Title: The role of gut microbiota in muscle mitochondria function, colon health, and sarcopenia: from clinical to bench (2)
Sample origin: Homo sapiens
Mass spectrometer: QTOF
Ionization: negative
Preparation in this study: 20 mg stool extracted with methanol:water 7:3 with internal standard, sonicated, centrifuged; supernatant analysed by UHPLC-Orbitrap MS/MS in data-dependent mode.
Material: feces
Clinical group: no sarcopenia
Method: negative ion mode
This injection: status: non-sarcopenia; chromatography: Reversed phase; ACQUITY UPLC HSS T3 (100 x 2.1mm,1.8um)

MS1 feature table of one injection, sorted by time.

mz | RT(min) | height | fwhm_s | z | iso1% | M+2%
321.081 | 0.85 | 4.5e2 | 2 | - | - | -
955.968 | 0.85 | 4.4e2 | 7 | - | - | -
288.075 | 0.85 | 4.2e2 | 2 | - | - | -
457.154 | 0.85 | 4.0e2 | 2 | - | - | -
321.118 | 0.85 | 4.0e2 | 4 | - | - | -
114.020 | 0.85 | 3.9e2 | 2 | - | - | -
413.129 | 0.85 | 3.8e2 | 2 | - | - | -
190.071 | 0.85 | 3.6e2 | 3 | - | - | -
561.202 | 0.85 | 3.6e2 | 2 | - | - | -
305.017 | 0.85 | 3.6e2 | 2 | - | - | -
205.071 | 0.85 | 3.5e2 | 2 | - | - | -
186.077 | 0.85 | 3.1e2 | 2 | - | - | -
365.108 | 0.85 | 3.0e2 | 3 | - | - | -
261.061 | 0.85 | 3.0e2 | 2 | - | - | -
270.074 | 0.85 | 1.0e3 | 3 | - | - | -
368.083 | 0.85 | 1.0e3 | 2 | - | - | -
513.143 | 0.85 | 9.6e2 | 3 | - | - | -
272.076 | 0.85 | 9.4e2 | 4 | - | - | -
257.066 | 0.85 | 8.3e2 | 3 | - | - | -
293.088 | 0.85 | 7.9e2 | 3 | - | - | -
131.035 | 0.85 | 7.8e2 | 4 | - | - | -
144.067 | 0.85 | 7.5e2 | 5 | - | - | -
548.146 | 0.85 | 7.4e2 | 2 | - | - | -
235.082 | 0.85 | 6.8e2 | 5 | - | - | -
159.031 | 0.85 | 5.9e2 | 4 | - | - | -
350.108 | 0.85 | 5.6e2 | 3 | - | - | -
125.025 | 0.85 | 5.5e2 | 3 | - | - | -
527.161 | 0.85 | 5.2e2 | 2 | - | - | -
139.006 | 0.85 | 5.1e2 | 4 | - | - | -
665.167 | 0.85 | 5.1e2 | 2 | - | - | -
277.092 | 0.85 | 4.7e2 | 3 | - | - | -
282.061 | 0.85 | 3.2e2 | 2 | - | - | -
289.096 | 0.85 | 3.0e2 | 2 | - | - | -
279.038 | 0.86 | 1.2e3 | 3 | - | - | -
143.046 | 0.86 | 4.9e2 | 4 | - | - | -
530.136 | 0.86 | 4.7e2 | 2 | - | - | -
234.098 | 0.86 | 4.6e2 | 3 | - | - | -
133.051 | 0.86 | 3.5e2 | 3 | - | - | -
283.078 | 0.86 | 3.3e2 | 3 | - | - | -
148.043 | 0.87 | 3.5e2 | 5 | - | - | -
180.067 | 0.88 | 7.9e2 | 5 | - | - | -
173.013 | 0.88 | 6.4e2 | 3 | - | - | -
192.959 | 0.89 | 1.1e3 | 4 | - | - | -
359.015 | 0.89 | 9.7e2 | 2 | - | - | -
291.989 | 0.89 | 8.5e2 | 10 | - | - | -
346.011 | 0.89 | 8.0e2 | 2 | - | - | -
204.000 | 0.89 | 7.2e2 | 3 | - | - | -
157.035 | 0.89 | 3.2e2 | 2 | - | - | -
176.981 | 0.90 | 5.9e2 | 4 | - | - | -
221.025 | 0.90 | 4.3e2 | 4 | - | - | -
195.933 | 0.90 | 3.3e2 | 4 | - | - | -
267.073 | 0.90 | 6.8e2 | 9 | - | - | -
119.947 | 0.90 | 5.5e2 | 7 | - | - | -
186.077 | 0.90 | 4.6e2 | 3 | - | - | -
179.015 | 0.90 | 2.7e2 | 2 | - | - | -
178.951 | 0.91 | 7.4e2 | 4 | - | - | -
169.018 | 0.91 | 6.1e2 | 6 | - | - | -
311.088 | 0.91 | 4.6e2 | 3 | - | - | -
103.977 | 0.91 | 3.8e2 | 3 | - | - | -
121.924 | 0.91 | 2.9e2 | 4 | - | - | -
364.125 | 0.92 | 5.4e2 | 4 | - | - | -
78.035 | 0.93 | 1.1e3 | 5 | - | - | -
184.065 | 0.93 | 6.6e2 | 13 | - | - | -
197.903 | 0.93 | 2.8e2 | 4 | - | - | -
186.040 | 0.95 | 1.1e3 | 7 | - | - | -
184.886 | 0.95 | 4.0e2 | 3 | - | - | -
243.898 | 0.95 | 3.6e2 | 6 | - | - | -
421.065 | 0.95 | 2.9e2 | 4 | - | - | -
82.954 | 0.95 | 2.8e2 | 4 | - | - | -
210.900 | 0.95 | 3.2e2 | 7 | - | - | -
194.928 | 0.96 | 1.0e3 | 13 | - | - | -
115.041 | 0.96 | 2.4e2 | 4 | - | - | -
216.051 | 0.97 | 4.0e2 | 12 | - | - | -
167.909 | 0.97 | 3.5e2 | 6 | - | - | -
81.954 | 0.97 | 2.9e2 | 6 | - | - | -
174.077 | 0.97 | 2.9e2 | 5 | - | - | -
269.914 | 0.99 | 4.7e2 | 10 | - | - | -
201.077 | 1.00 | 6.6e2 | 4 | - | - | -
227.903 | 1.00 | 3.1e2 | 8 | - | - | -
167.881 | 1.00 | 2.3e2 | 5 | - | - | -
232.975 | 1.01 | 3.9e2 | 11 | - | - | -
130.943 | 1.02 | 6.3e2 | 13 | - | - | -
121.923 | 1.02 | 3.8e2 | 4 | - | - | -
225.932 | 1.04 | 6.5e2 | 12 | - | - | -
221.026 | 1.04 | 3.5e2 | 4 | - | - | -
955.969 | 1.04 | 3.3e2 | 6 | - | - | -
165.913 | 1.05 | 7.7e2 | 14 | - | - | -
216.910 | 1.05 | 4.1e2 | 9 | - | - | -
201.889 | 1.05 | 5.5e2 | 9 | - | - | -
88.041 | 1.05 | 3.8e2 | 6 | - | - | -
170.884 | 1.07 | 3.7e2 | 4 | - | - | -
93.046 | 1.08 | 8.0e2 | 2 | - | - | -
137.036 | 1.08 | 6.4e2 | 2 | - | - | -
259.816 | 1.08 | 4.8e2 | 2 | - | - | -
80.966 | 1.08 | 2.7e2 | 5 | - | - | -
140.083 | 1.09 | 4.8e2 | 6 | - | - | -
223.845 | 1.09 | 4.6e2 | 3 | - | - | -
201.802 | 1.10 | 8.7e2 | 2 | - | - | -
177.845 | 1.10 | 8.2e2 | 2 | - | - | -
179.841 | 1.10 | 7.2e2 | 3 | - | - | -
